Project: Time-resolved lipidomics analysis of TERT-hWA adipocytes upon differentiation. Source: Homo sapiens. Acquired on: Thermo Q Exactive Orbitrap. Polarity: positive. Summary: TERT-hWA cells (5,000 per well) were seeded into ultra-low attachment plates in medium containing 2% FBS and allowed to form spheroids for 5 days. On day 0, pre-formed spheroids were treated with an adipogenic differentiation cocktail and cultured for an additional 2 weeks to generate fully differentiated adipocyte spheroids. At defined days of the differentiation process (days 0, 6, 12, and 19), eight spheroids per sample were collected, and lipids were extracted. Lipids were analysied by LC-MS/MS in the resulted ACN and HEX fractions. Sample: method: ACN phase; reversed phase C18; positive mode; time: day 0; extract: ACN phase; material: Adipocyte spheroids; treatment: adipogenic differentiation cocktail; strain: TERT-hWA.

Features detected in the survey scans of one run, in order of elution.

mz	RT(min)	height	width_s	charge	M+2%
601.4723	9.92	3.0e4	37	-	-
517.4260	9.96	5.3e4	32	-	-
285.1311	9.96	5.1e4	321	-	-
822.5232	9.96	4.5e4	14	-	-
766.5744	9.96	4.5e4	19	-	-
327.1783	9.96	4.0e4	187	-	-
557.4458	9.96	3.7e4	219	-	-
259.1524	9.96	3.5e4	59	-	-
591.4018	10.01	4.2e4	30	-	-
539.4081	10.01	4.2e4	32	-	-
546.3437	10.01	4.2e4	104	-	-
443.3345	10.01	3.5e4	48	-	-
265.1426	10.01	3.2e4	35	-	-
296.2070	10.01	2.9e4	16	-	-
729.5915	10.05	1.1e5	22	1	-
814.5603	10.05	6.3e4	19	-	-
792.5537	10.05	6.0e4	11	-	-
251.2006	10.05	4.5e4	302	-	-
330.2640	10.05	4.5e4	283	-	-
690.5057	10.05	4.1e4	32	-	-
310.9132	10.05	4.0e4	262	-	-
340.9301	10.05	3.8e4	22	-	-
319.2846	10.05	2.9e4	27	-	-
740.5242	10.09	7.4e4	11	-	-
390.2491	10.09	4.3e4	243	-	-
479.3941	10.09	3.6e4	30	-	-
322.2952	10.09	3.4e4	16	-	-
286.2743	10.14	4.0e4	321	-	-
480.1586	10.14	3.5e4	62	-	-
292.8635	10.14	3.4e4	24	-	-
381.1888	10.14	3.3e4	16	-	-
399.2500	10.14	3.1e4	11	-	-
427.8468	10.14	3.1e4	22	-	-
352.2333	10.19	4.6e4	332	-	-
672.5259	10.23	3.9e4	16	-	-
352.2477	10.23	3.4e4	27	-	-
257.1367	10.23	3.3e4	19	-	-
406.2443	10.23	3.2e4	13	-	-
408.9183	10.23	3.0e4	22	-	-
299.1469	10.27	5.8e4	243	-	-
716.5235	10.27	5.4e4	27	-	-
694.8330	10.27	5.2e4	350	-	-
269.0745	10.27	4.9e4	380	-	-
818.7818	10.27	4.8e4	342	-	-
268.1546	10.27	4.5e4	407	-	-
273.1389	10.27	3.7e4	240	-	-
400.8279	10.27	3.0e4	22	-	-
651.8674	10.32	5.0e4	340	-	-
350.2176	10.32	4.9e4	417	-	-
320.2433	10.32	3.7e4	13	-	-
628.1929	10.32	3.5e4	35	-	-
375.0667	10.32	3.2e4	24	-	-
748.5270	10.36	1.2e5	16	1	-
514.8762	10.36	5.1e4	294	-	-
414.3130	10.36	4.2e4	107	-	-
541.4514	10.36	3.7e4	32	-	-
468.8903	10.36	3.5e4	24	-	-
290.1962	10.41	9.1e4	1650	-	-
832.5841	10.41	6.3e4	30	-	-
341.1575	10.41	5.6e4	190	-	-
316.2122	10.41	4.8e4	431	-	-
753.3817	10.45	1.2e5	27	3	-
764.1010	10.45	1.2e5	16	-	-
531.4411	10.45	8.5e4	38	-	-
768.2054	10.45	8.2e4	16	-	-
1115.5314	10.45	7.8e4	33	1	-
945.5623	10.45	7.2e4	16	-	-
762.6234	10.45	6.9e4	16	-	-
822.6029	10.45	6.5e4	30	-	-
686.5554	10.45	6.5e4	62	-	-
309.1311	10.45	4.8e4	195	-	-
316.1754	10.45	4.6e4	95	-	-
743.5412	10.45	4.5e4	24	-	-
1047.5475	10.50	1.5e5	30	1	-
901.5420	10.50	1.2e5	27	1	48
727.5686	10.50	1.2e5	19	-	-
895.5475	10.50	1.2e5	30	1	-
912.0688	10.50	6.9e4	13	-	-
773.2190	10.50	6.4e4	19	-	-
831.5674	10.50	5.0e4	13	-	-
348.2384	10.50	4.6e4	187	-	-
262.2530	10.50	3.4e4	48	-	-
753.5019	10.54	1.5e5	24	-	-
810.0884	10.54	1.5e5	16	-	-
1151.8955	10.54	1.4e5	13	2	-
873.5670	10.54	1.1e5	19	-	-
844.0824	10.54	1.0e5	14	-	-
969.5293	10.54	1.0e5	30	-	-
877.5757	10.54	9.9e4	16	-	-
794.5684	10.54	9.5e4	44	-	-
859.5613	10.54	8.8e4	13	-	-
490.4260	10.54	8.7e4	19	-	-
1037.5164	10.54	6.5e4	19	-	-
700.2222	10.54	5.9e4	16	-	-
739.2283	10.54	5.1e4	13	-	-
547.4915	10.54	5.1e4	19	-	-
562.5413	10.54	5.0e4	16	-	-
276.1806	10.54	4.1e4	54	-	-
328.2481	10.54	3.8e4	46	-	-
271.1531	10.54	3.6e4	110	-	-
513.3708	10.59	1.5e5	16	-	-
385.1539	10.59	4.9e4	190	-	-
305.2517	10.59	4.1e4	38	-	-
768.5493	10.63	1.5e5	25	1	-
796.5884	10.63	1.2e5	19	-	-
797.5901	10.63	9.9e4	14	-	-
492.4420	10.63	8.8e4	14	-	-
742.5367	10.63	8.6e4	38	-	-
734.2177	10.63	6.3e4	22	-	-
278.2693	10.63	4.2e4	259	-	-
344.0344	10.63	4.2e4	19	-	-
710.5605	10.68	1.3e5	11	-	-
755.5290	10.68	1.2e5	11	-	-
553.4222	10.68	8.1e4	32	-	-
251.1270	10.68	5.8e4	361	-	-
560.4235	10.68	5.0e4	142	-	-
283.2261	10.68	4.7e4	206	-	-
480.1580	10.68	4.3e4	30	-	-
420.2597	10.68	4.1e4	65	-	-
271.2270	10.68	4.1e4	234	-	-
774.2543	10.72	1.3e5	11	-	-
546.4886	10.72	9.3e4	175	-	-
772.5262	10.72	7.2e4	16	-	-
391.1076	10.72	5.9e4	169	-	-
364.2335	10.72	5.9e4	313	-	-
812.5411	10.77	1.5e5	19	1	-
746.5064	10.77	1.3e5	14	-	-
393.2881	10.77	8.0e4	51	-	-
798.6004	10.77	6.0e4	52	-	-
329.2301	10.77	3.5e4	36	-	-
753.4229	10.82	1.5e5	14	-	-
824.5227	10.82	1.2e5	14	-	-
745.4935	10.82	1.2e5	14	-	-
767.6277	10.82	6.4e4	14	-	-
963.5871	10.82	6.3e4	11	-	-
702.5365	10.82	4.9e4	30	-	-
407.2830	10.82	4.8e4	116	-	-
794.6059	10.86	1.1e5	36	1	-
796.5263	10.86	1.0e5	11	-	-
288.9221	10.86	4.6e4	33	-	-
270.3156	10.86	4.5e4	22	-	-
585.4493	10.91	9.8e4	22	-	-
608.5252	10.91	8.5e4	22	-	-
580.4943	10.91	7.5e4	16	-	-
708.8208	10.95	5.3e4	25	-	-
276.8786	10.95	3.8e4	22	-	-
668.6189	11.00	6.7e4	33	-	-
381.3406	11.00	4.1e4	25	-	-
780.6334	11.00	3.9e4	27	-	-
316.2485	11.00	3.7e4	99	-	-
375.0665	11.00	3.4e4	22	-	-
306.8517	11.00	3.2e4	22	-	-
568.4710	11.04	7.8e4	140	-	-
273.1388	11.04	4.3e4	19	-	-
373.0697	11.04	3.7e4	43	-	-
399.2503	11.04	3.6e4	56	-	-
533.4555	11.09	4.7e4	19	-	-
309.2836	11.09	4.1e4	35	-	-
964.7866	11.09	3.7e4	19	-	-
408.9182	11.09	3.5e4	19	-	-
336.2383	11.09	3.4e4	11	-	-
322.2228	11.13	5.2e4	412	-	-
377.3268	11.13	4.6e4	105	-	-
332.9994	11.13	3.5e4	30	-	-
513.3716	11.18	4.8e4	121	-	-
304.2122	11.18	4.2e4	62	-	-
276.1808	11.18	4.0e4	59	-	-
719.8536	11.18	3.9e4	27	-	-
415.1859	11.23	4.5e4	209	-	-
300.2537	11.23	4.4e4	241	-	-
480.3538	11.23	4.2e4	16	-	-
744.5904	11.23	3.7e4	19	-	-
560.4718	11.27	1.0e5	16	-	-
876.5699	11.27	8.1e4	27	1	-
553.3702	11.27	7.0e4	11	-	-
518.5155	11.27	6.9e4	19	-	-
576.5571	11.27	6.0e4	13	-	-
718.5738	11.27	5.0e4	24	-	-
455.3142	11.27	4.2e4	43	-	-
346.0322	11.27	3.8e4	56	-	-
760.5147	11.32	8.0e4	24	-	-
462.1470	11.32	6.8e4	175	-	-
719.6071	11.32	4.2e4	19	-	-
672.5263	11.32	3.7e4	24	-	-
850.5551	11.36	1.5e5	27	1	-
832.5840	11.36	1.2e5	32	1	-
766.5367	11.36	7.4e4	13	-	-
290.1601	11.36	4.4e4	54	-	-
328.2483	11.36	3.9e4	89	-	-
293.2107	11.36	3.4e4	27	-	-
760.6583	11.41	6.9e4	27	-	-
918.5441	11.41	5.2e4	21	-	-
402.3583	11.41	4.7e4	132	-	-
627.2171	11.41	3.9e4	27	-	-
360.3112	11.41	3.8e4	75	-	-
327.3818	11.41	3.6e4	48	-	-
756.5527	11.45	1.4e5	32	1	-
738.5449	11.45	9.7e4	16	-	-
295.1156	11.45	4.3e4	54	-	-
790.5322	11.49	9.8e4	11	-	-
